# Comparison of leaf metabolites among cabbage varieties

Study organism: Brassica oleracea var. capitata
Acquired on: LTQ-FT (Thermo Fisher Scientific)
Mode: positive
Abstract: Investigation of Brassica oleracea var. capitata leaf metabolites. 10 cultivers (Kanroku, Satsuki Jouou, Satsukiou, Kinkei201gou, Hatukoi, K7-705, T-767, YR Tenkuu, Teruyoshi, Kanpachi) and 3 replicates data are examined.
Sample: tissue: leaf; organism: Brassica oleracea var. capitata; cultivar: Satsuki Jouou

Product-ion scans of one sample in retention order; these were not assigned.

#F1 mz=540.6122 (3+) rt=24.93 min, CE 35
736.5965: 100 / 509.1765: 13 / 994.7488: 11 / 596.1349: 9 / 626.5015: 9 / 495.3797: 8 / 525.4874: 7 / 440.4016: 6 / 808.3212: 6 / 809.2371: 6

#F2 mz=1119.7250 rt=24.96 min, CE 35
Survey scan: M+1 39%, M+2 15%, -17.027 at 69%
895.4432: 100 / 894.1478: 65 / 461.3741: 64 / 957.4418: 47 / 939.2711: 28 / 1091.8762: 26 / 729.5121: 20 / 810.7104: 19 / 904.3926: 13 / 625.1815: 12

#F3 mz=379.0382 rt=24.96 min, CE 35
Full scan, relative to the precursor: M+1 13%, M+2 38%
310.9915: 100 / 309.9907: 30

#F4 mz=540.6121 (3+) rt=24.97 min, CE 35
378.0199: 100 / 470.8173: 98 / 583.0851: 84 / 325.1983: 52 / 375.4924: 46 / 495.0064: 44 / 486.1896: 42 / 860.3948: 39 / 511.4308: 34 / 489.2429: 34

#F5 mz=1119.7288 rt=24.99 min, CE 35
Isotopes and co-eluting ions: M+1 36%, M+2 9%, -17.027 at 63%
895.2070: 100 / 1074.2573: 32 / 1088.8741: 25 / 893.8481: 22 / 721.3378: 21 / 729.2178: 19 / 1091.3375: 18 / 835.0437: 13 / 553.1027: 13 / 700.5336: 13

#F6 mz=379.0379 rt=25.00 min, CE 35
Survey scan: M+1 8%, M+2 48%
310.9809: 100 / 309.9761: 31

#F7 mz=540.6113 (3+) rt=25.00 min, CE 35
736.4222: 100 / 439.7636: 22 / 522.3822: 19 / 505.1335: 14 / 409.2210: 14 / 327.4614: 14 / 385.9828: 11 / 567.3669: 10 / 523.0255: 9 / 387.3962: 9

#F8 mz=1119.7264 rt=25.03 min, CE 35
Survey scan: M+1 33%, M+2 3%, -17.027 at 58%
895.2207: 100 / 821.9457: 97 / 1081.8760: 58 / 990.7799: 43 / 935.3690: 36 / 402.0689: 34 / 982.8430: 34 / 575.3049: 30 / 1087.0554: 30 / 894.4602: 24

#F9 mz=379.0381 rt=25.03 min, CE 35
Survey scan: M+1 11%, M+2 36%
310.9820: 100 / 309.9727: 28

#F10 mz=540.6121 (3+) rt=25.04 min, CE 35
736.4638: 100 / 717.9153: 38 / 491.3888: 19 / 327.3506: 19 / 462.8751: 16 / 480.2323: 15 / 333.3548: 14 / 784.4153: 14 / 468.1299: 12 / 479.2623: 12

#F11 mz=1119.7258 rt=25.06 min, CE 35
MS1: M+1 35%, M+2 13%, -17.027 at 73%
894.3806: 100 / 895.2494: 31 / 761.1785: 27 / 893.2003: 25 / 714.0069: 24 / 810.3542: 21 / 1005.2726: 17 / 968.3077: 17 / 976.9382: 15 / 877.6967: 10

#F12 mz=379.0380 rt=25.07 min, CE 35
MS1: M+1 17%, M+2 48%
311.0677: 100 / 310.0463: 39

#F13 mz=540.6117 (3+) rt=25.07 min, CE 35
375.9269: 100 / 412.5643: 77 / 736.2576: 77 / 506.9725: 70 / 381.9885: 58 / 277.9752: 50 / 531.9042: 46 / 472.0123: 37 / 282.1640: 36 / 510.3203: 31

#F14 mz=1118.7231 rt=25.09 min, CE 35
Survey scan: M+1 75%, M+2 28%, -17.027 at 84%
893.0729: 100 / 1050.1609: 49 / 1058.8149: 44 / 445.1191: 39 / 894.1707: 36 / 1100.5105: 26 / 594.8861: 8

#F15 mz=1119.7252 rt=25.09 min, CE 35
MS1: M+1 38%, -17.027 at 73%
391.8554: 100 / 926.7673: 83 / 657.3740: 51 / 728.5639: 47 / 895.2837: 28

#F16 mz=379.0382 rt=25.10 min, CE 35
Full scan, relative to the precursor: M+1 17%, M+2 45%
310.9815: 100 / 310.0732: 46

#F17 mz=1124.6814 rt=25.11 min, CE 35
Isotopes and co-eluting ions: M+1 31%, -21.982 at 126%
1066.6370: 100 / 1065.6902: 82 / 1106.6792: 25 / 1105.6827: 18 / 994.5815: 7 / 995.6409: 7 / 1038.6763: 5 / 1096.6538: 4

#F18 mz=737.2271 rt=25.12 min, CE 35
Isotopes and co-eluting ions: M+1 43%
368.9761: 100 / 351.0391: 14 / 207.0456: 14

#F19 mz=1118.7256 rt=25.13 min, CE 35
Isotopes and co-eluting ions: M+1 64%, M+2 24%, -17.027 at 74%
1092.6877: 100 / 1008.9900: 94 / 588.2589: 82 / 1082.4854: 77 / 803.2946: 56 / 1025.6514: 48 / 894.1406: 40 / 1100.7223: 22 / 1026.7283: 16 / 762.2017: 13

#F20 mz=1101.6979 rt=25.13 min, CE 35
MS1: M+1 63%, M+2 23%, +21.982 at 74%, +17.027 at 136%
665.2350: 100 / 647.2399: 33 / 1083.5676: 32 / 485.3023: 19 / 1043.4016: 17 / 607.1776: 8 / 891.4374: 8 / 486.3482: 7 / 339.2034: 6 / 970.5269: 6

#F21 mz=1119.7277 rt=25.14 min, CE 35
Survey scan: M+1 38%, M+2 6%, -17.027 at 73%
957.9818: 100 / 563.4176: 65 / 975.8032: 64 / 856.4633: 45 / 1064.0627: 44 / 1063.2634: 34 / 774.5833: 16 / 939.0216: 10 / 359.0032: 8

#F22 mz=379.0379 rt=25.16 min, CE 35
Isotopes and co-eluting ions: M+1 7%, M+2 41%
310.9554: 100 / 309.9697: 29

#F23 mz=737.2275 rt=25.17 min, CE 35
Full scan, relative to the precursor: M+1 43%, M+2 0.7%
369.0387: 100 / 207.2173: 13 / 351.0482: 13

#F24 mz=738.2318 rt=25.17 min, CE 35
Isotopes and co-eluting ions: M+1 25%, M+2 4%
370.1221: 100 / 369.0793: 83 / 351.1231: 17 / 207.1693: 14 / 352.1310: 12 / 208.1598: 8

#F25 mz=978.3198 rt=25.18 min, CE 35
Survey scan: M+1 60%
736.9375: 100 / 846.8394: 22 / 837.9859: 16 / 686.4073: 15 / 314.0891: 14 / 574.9164: 12 / 919.6669: 10 / 811.5449: 10 / 926.0573: 10 / 583.1837: 8

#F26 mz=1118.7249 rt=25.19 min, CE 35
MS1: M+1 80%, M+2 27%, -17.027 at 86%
1099.9485: 100 / 840.6084: 28 / 865.5336: 28

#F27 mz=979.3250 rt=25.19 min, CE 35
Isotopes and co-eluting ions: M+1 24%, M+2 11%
886.9888: 100 / 436.9651: 41 / 737.6280: 33 / 308.0723: 23 / 586.6038: 22 / 785.6347: 20 / 880.3387: 19 / 367.3778: 9 / 935.2964: 8 / 799.4326: 8

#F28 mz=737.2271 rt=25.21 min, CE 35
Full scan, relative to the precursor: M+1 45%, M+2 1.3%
369.0846: 100 / 207.1992: 14 / 351.1134: 11

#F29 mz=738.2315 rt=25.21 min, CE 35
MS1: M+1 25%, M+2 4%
370.1277: 100 / 369.0521: 82 / 207.0068: 13 / 352.2073: 12 / 351.0314: 10 / 208.1021: 6

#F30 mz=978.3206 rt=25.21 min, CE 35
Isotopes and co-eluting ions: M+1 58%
736.9525: 100 / 827.0559: 16 / 960.0285: 16 / 650.1898: 14 / 368.9442: 12 / 808.6658: 11 / 699.2393: 10 / 846.3587: 8 / 964.2255: 7 / 767.3801: 6

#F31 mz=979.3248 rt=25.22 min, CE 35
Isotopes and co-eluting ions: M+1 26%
753.4495: 100 / 899.5225: 76 / 560.9724: 74 / 351.9834: 70 / 960.4853: 62 / 603.9869: 55 / 780.2872: 48 / 737.3807: 44 / 831.5424: 42 / 961.4842: 37

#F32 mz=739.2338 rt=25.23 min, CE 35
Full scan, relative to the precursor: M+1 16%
369.0914: 100 / 371.0440: 93 / 370.0349: 71 / 576.9864: 14 / 208.2187: 13 / 720.2433: 10 / 642.0198: 10 / 719.3162: 9 / 578.3906: 9 / 209.0674: 9

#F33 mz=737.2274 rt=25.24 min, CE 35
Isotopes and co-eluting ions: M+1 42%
368.9899: 100 / 351.1107: 15 / 207.1655: 13

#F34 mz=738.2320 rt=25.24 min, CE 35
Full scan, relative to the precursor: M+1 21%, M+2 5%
369.0740: 100 / 370.1012: 84 / 207.1752: 11 / 351.1562: 11 / 351.9478: 10 / 208.1960: 9 / 701.9102: 6 / 235.0938: 5 / 316.2159: 4

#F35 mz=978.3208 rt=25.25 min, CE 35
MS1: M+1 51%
609.0079: 100 / 679.4225: 93 / 827.0637: 77 / 846.3182: 53 / 737.0462: 50 / 722.1198: 38 / 643.8200: 34 / 369.3820: 25 / 772.3287: 19 / 923.3391: 9

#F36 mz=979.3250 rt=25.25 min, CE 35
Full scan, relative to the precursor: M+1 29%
830.4890: 100 / 814.3463: 69 / 866.4686: 62 / 931.2973: 50 / 738.2040: 45 / 369.1274: 41 / 811.0163: 33 / 927.4708: 31 / 619.0389: 30

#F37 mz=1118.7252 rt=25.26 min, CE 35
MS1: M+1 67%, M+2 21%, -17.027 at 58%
558.5881: 100 / 1037.1429: 99 / 948.6722: 60 / 1100.9758: 52 / 618.3939: 50 / 938.3457: 49 / 955.9332: 45 / 736.5443: 43

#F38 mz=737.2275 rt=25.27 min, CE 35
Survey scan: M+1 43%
369.0621: 100 / 351.0905: 13 / 207.1301: 12

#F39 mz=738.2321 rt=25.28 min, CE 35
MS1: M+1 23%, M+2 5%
370.1460: 100 / 369.0714: 91 / 351.0691: 13 / 207.1547: 11 / 208.1575: 8

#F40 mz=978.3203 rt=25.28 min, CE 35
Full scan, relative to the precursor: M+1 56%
795.9731: 100 / 784.2853: 44 / 960.4048: 43 / 848.6338: 40 / 949.2838: 33 / 959.4205: 32 / 898.8860: 24 / 368.8992: 19 / 589.7996: 19 / 866.2493: 17

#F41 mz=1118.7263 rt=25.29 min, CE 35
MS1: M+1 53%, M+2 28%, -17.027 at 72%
956.6239: 100 / 672.1488: 68 / 955.3041: 65 / 1075.5021: 52 / 1100.5651: 49

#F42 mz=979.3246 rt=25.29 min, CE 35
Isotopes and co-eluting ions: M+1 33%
958.2001: 100 / 914.0273: 61 / 738.0285: 38 / 819.0380: 37 / 780.8665: 30 / 739.8792: 26 / 889.2110: 25 / 929.2399: 24 / 933.1782: 18 / 892.2774: 18

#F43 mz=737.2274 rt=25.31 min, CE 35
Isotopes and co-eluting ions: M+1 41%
369.0497: 100 / 207.1210: 12 / 351.0396: 11

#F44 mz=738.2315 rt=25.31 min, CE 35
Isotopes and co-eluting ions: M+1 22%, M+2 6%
370.0612: 100 / 369.0813: 85 / 351.1425: 19 / 352.2015: 12 / 208.1962: 11 / 207.2409: 10 / 681.3105: 5 / 575.6309: 4

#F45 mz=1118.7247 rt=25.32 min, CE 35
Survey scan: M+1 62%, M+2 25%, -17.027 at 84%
1091.1490: 100 / 989.0431: 86 / 1038.3988: 76 / 956.6606: 23

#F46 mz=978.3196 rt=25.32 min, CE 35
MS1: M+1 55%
954.1368: 100 / 943.7883: 65 / 583.0770: 38 / 950.6915: 28 / 686.8203: 27 / 845.3825: 23 / 639.5344: 23 / 860.5539: 19 / 602.5912: 18 / 932.9117: 18

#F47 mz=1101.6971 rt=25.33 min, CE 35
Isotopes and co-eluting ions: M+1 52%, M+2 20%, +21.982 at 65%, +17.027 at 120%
665.2632: 100 / 1083.6691: 35 / 647.3397: 31 / 1043.3256: 19 / 485.3130: 15 / 607.3182: 10 / 891.4967: 9 / 486.2081: 8 / 339.2427: 6 / 892.3690: 5

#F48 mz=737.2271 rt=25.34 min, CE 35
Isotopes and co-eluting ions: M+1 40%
369.0883: 100 / 207.1484: 13 / 351.1158: 11

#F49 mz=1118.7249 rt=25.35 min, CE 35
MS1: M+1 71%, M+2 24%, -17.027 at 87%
1003.8453: 100 / 598.6918: 13

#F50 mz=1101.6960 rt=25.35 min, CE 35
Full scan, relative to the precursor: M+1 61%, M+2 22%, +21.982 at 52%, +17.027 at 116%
665.2277: 100 / 1083.6294: 30 / 647.2895: 29 / 485.2888: 18 / 1043.4961: 15 / 607.3320: 8 / 970.4688: 7 / 891.4413: 7 / 486.3455: 6 / 504.2622: 6

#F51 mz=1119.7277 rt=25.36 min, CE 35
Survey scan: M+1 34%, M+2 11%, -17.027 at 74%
1095.2738: 100 / 1001.8961: 97 / 584.4093: 83 / 1075.5830: 44 / 1006.5310: 43 / 915.1593: 38 / 1101.4487: 35 / 873.0940: 31 / 901.4115: 24 / 895.5178: 19

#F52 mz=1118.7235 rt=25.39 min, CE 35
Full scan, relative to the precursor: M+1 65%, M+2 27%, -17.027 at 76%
1096.2305: 100 / 1086.6285: 65 / 618.3167: 64 / 535.8260: 49 / 840.1283: 45 / 894.5283: 37 / 970.3248: 35 / 893.4941: 34 / 702.1587: 31 / 776.4777: 30

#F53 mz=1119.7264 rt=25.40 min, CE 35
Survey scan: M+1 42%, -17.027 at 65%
957.4144: 100 / 1093.0386: 69 / 1091.9601: 69 / 959.5142: 63 / 684.5669: 44 / 1067.3694: 39 / 766.4841: 38 / 1087.2770: 31 / 683.6990: 29 / 895.3279: 26

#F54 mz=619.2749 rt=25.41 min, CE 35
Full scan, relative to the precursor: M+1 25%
575.1876: 100 / 601.2217: 85 / 452.1812: 37

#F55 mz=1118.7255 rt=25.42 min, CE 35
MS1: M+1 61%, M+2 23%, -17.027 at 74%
751.3239: 100 / 1008.7097: 89 / 1065.4751: 82 / 1052.1312: 69 / 960.3464: 68 / 835.7322: 30 / 479.2796: 11

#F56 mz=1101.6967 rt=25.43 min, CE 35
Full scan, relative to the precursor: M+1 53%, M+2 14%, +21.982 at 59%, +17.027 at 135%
665.3492: 100 / 647.3008: 28 / 1083.6030: 28 / 1043.4512: 22 / 485.3354: 18 / 607.3923: 10 / 339.2626: 9 / 891.3135: 8 / 970.3744: 7 / 486.2782: 7

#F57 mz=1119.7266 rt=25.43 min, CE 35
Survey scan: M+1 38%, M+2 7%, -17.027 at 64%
1098.1039: 100 / 1091.9635: 45 / 588.4545: 25 / 523.3585: 21 / 666.3861: 16 / 671.0498: 16 / 956.9777: 12 / 647.8757: 10 / 1007.2202: 9 / 600.9763: 8

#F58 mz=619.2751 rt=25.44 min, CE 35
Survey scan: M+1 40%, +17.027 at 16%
575.1895: 100 / 601.1768: 88 / 452.1945: 37 / 460.2500: 4

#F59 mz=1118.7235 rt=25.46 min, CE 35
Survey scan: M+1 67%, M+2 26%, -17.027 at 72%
1056.5458: 100 / 1051.4637: 48 / 807.2365: 46 / 894.1221: 31 / 1082.2749: 25 / 1046.6685: 24 / 583.9081: 20 / 718.3815: 17 / 759.3060: 17 / 1091.8086: 9

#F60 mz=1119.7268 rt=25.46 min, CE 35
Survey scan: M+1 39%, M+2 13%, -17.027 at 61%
958.0024: 100 / 1036.7822: 57 / 1101.5780: 51 / 598.2875: 51 / 729.1326: 38 / 1001.4998: 37 / 903.5557: 32 / 895.1926: 28 / 1076.3265: 17 / 1029.4485: 14
